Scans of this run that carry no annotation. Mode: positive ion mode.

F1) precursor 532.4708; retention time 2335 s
213.035; 38 / 245.209; 34 / 308.199; 33 / 421.304; 34 / 422.303; 33 / 466.215; 49 / 497.308; 33 / 528.966; 44 / 529.376; 36 / 532.468; 100

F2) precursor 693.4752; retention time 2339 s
133.081; 26 / 184.077; 30 / 234.155; 18 / 337.197; 25 / 351.022; 18 / 352.742; 18 / 368.224; 21 / 448.938; 22 / 691.457; 26 / 693.473; 100

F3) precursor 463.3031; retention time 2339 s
136.068; 40 / 168.031; 36 / 188.050; 34 / 265.066; 34 / 319.217; 34 / 321.238; 35 / 331.254; 34 / 377.191; 43 / 377.226; 38 / 463.302; 100

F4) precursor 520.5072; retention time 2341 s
219.058; 45 / 239.171; 49 / 264.270; 73 / 282.281; 39 / 433.207; 39 / 450.291; 40 / 459.818; 42 / 506.458; 48 / 517.373; 100 / 518.807; 37

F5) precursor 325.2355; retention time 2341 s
149.144; 21 / 153.086; 25 / 172.108; 26 / 247.919; 31 / 257.136; 22 / 262.253; 24 / 323.151; 45 / 323.273; 25 / 323.333; 22 / 325.233; 100

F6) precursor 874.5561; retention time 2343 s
123.078; 40 / 465.212; 38 / 479.259; 41 / 622.480; 43 / 623.481; 38 / 693.542; 38 / 807.562; 94 / 808.576; 47 / 872.034; 48 / 874.556; 100

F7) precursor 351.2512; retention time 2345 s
127.098; 34 / 184.068; 40 / 185.073; 28 / 185.144; 34 / 247.159; 30 / 264.263; 31 / 282.154; 28 / 327.012; 31 / 349.179; 100 / 349.237; 60

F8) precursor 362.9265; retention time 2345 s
158.971; 86 / 212.101; 66 / 226.952; 100 / 226.990; 80 / 283.786; 72 / 302.229; 69 / 360.209; 98 / 361.219; 69 / 361.271; 66 / 361.316; 84

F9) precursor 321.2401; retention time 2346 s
82.949; 42 / 112.082; 29 / 144.912; 4 / 207.989; 34 / 227.017; 34 / 281.213; 26 / 306.305; 30 / 319.156; 39 / 319.214; 17 / 321.241; 100

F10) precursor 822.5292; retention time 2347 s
146.984; 100 / 184.072; 71 / 549.479; 58 / 695.454; 57 / 703.255; 44 / 754.534; 55 / 755.508; 36 / 819.589; 36 / 820.547; 63 / 822.532; 85

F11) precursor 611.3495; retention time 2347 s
139.086; 13 / 230.956; 13 / 458.213; 15 / 465.868; 14 / 481.308; 13 / 487.290; 15 / 563.464; 13 / 576.361; 13 / 609.397; 24 / 611.350; 100

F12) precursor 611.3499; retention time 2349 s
135.006; 11 / 216.995; 15 / 263.192; 11 / 473.292; 10 / 510.305; 12 / 537.300; 10 / 576.399; 13 / 591.680; 14 / 609.401; 22 / 611.345; 100

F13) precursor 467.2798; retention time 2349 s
130.897; 24 / 177.111; 21 / 265.950; 19 / 341.207; 32 / 349.189; 18 / 367.187; 19 / 393.160; 19 / 465.324; 18 / 465.375; 27 / 467.285; 100

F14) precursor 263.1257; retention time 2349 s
175.131; 39 / 187.881; 21 / 190.979; 31 / 242.003; 12 / 243.047; 34 / 244.117; 34 / 261.127; 45 / 261.250; 18 / 263.128; 100

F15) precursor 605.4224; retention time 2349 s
93.957; 33 / 135.006; 36 / 249.173; 37 / 326.204; 38 / 329.903; 31 / 375.001; 32 / 409.202; 28 / 425.265; 34 / 603.413; 41 / 605.420; 100

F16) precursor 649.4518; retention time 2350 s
146.985; 8 / 184.072; 70 / 355.241; 9 / 465.769; 9 / 488.294; 8 / 503.116; 8 / 591.907; 7 / 647.442; 16 / 647.932; 9 / 649.448; 100

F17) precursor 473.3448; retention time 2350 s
137.004; 22 / 175.034; 23 / 224.090; 18 / 270.976; 38 / 276.058; 24 / 285.087; 18 / 343.287; 18 / 469.389; 19 / 471.336; 79 / 473.344; 100

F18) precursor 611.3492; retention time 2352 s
138.100; 14 / 184.069; 16 / 255.153; 15 / 341.219; 15 / 464.272; 14 / 512.657; 15 / 579.363; 13 / 608.388; 23 / 609.380; 30 / 611.349; 100

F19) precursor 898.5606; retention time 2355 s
131.111; 56 / 146.982; 100 / 191.133; 42 / 233.237; 41 / 510.332; 43 / 597.477; 52 / 647.488; 56 / 820.509; 50 / 830.565; 83 / 831.555; 62

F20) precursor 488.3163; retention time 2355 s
150.973; 35 / 166.114; 36 / 367.381; 34 / 403.079; 35 / 445.269; 36 / 445.344; 37 / 446.271; 49 / 485.397; 34 / 486.245; 39 / 488.314; 100

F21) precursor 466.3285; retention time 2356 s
198.048; 18 / 294.314; 21 / 340.243; 16 / 341.206; 18 / 392.292; 18 / 401.265; 66 / 448.312; 16 / 463.314; 31 / 464.326; 22 / 466.330; 100

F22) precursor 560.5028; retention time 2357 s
208.144; 16 / 252.278; 14 / 351.288; 17 / 355.251; 16 / 376.895; 17 / 515.570; 16 / 529.319; 16 / 541.845; 17 / 542.474; 17 / 560.502; 100

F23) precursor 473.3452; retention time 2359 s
232.091; 15 / 337.168; 15 / 401.273; 14 / 402.267; 35 / 422.106; 13 / 429.171; 13 / 471.155; 20 / 471.297; 14 / 471.359; 16 / 473.345; 100

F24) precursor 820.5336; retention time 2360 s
146.981; 58 / 184.073; 100 / 569.487; 31 / 571.474; 45 / 637.484; 35 / 695.471; 31 / 752.517; 44 / 762.486; 39 / 818.562; 32 / 820.534; 76

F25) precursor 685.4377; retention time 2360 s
97.100; 55 / 244.167; 57 / 291.866; 57 / 350.237; 86 / 388.835; 62 / 393.227; 54 / 566.342; 56 / 594.024; 60 / 666.437; 58 / 685.442; 100

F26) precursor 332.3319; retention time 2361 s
109.104; 28 / 137.007; 22 / 180.143; 16 / 226.254; 20 / 233.088; 23 / 240.276; 26 / 243.742; 19 / 263.188; 20 / 330.246; 20 / 332.330; 100

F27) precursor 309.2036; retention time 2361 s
149.124; 10 / 263.046; 13 / 270.042; 10 / 281.193; 11 / 289.107; 10 / 290.207; 14 / 306.256; 12 / 307.194; 12 / 307.200; 15 / 309.201; 100

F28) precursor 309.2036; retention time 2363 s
139.023; 12 / 153.005; 14 / 159.026; 13 / 223.088; 11 / 302.990; 11 / 307.107; 13 / 307.195; 16 / 307.202; 20 / 307.252; 13 / 309.202; 100

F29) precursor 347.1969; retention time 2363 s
123.091; 20 / 170.996; 24 / 175.034; 18 / 248.226; 26 / 304.265; 18 / 309.203; 21 / 345.087; 19 / 345.150; 26 / 345.264; 19 / 347.195; 100

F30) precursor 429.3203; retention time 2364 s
90.974; 31 / 166.093; 22 / 226.951; 64 / 229.068; 23 / 278.747; 24 / 293.107; 22 / 311.280; 21 / 329.170; 21 / 361.100; 26 / 429.317; 100

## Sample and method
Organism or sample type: Mus musculus
Mass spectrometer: maXis
Sample: material: brain
Project: Autism MIA mouse model 20140808
MassIVE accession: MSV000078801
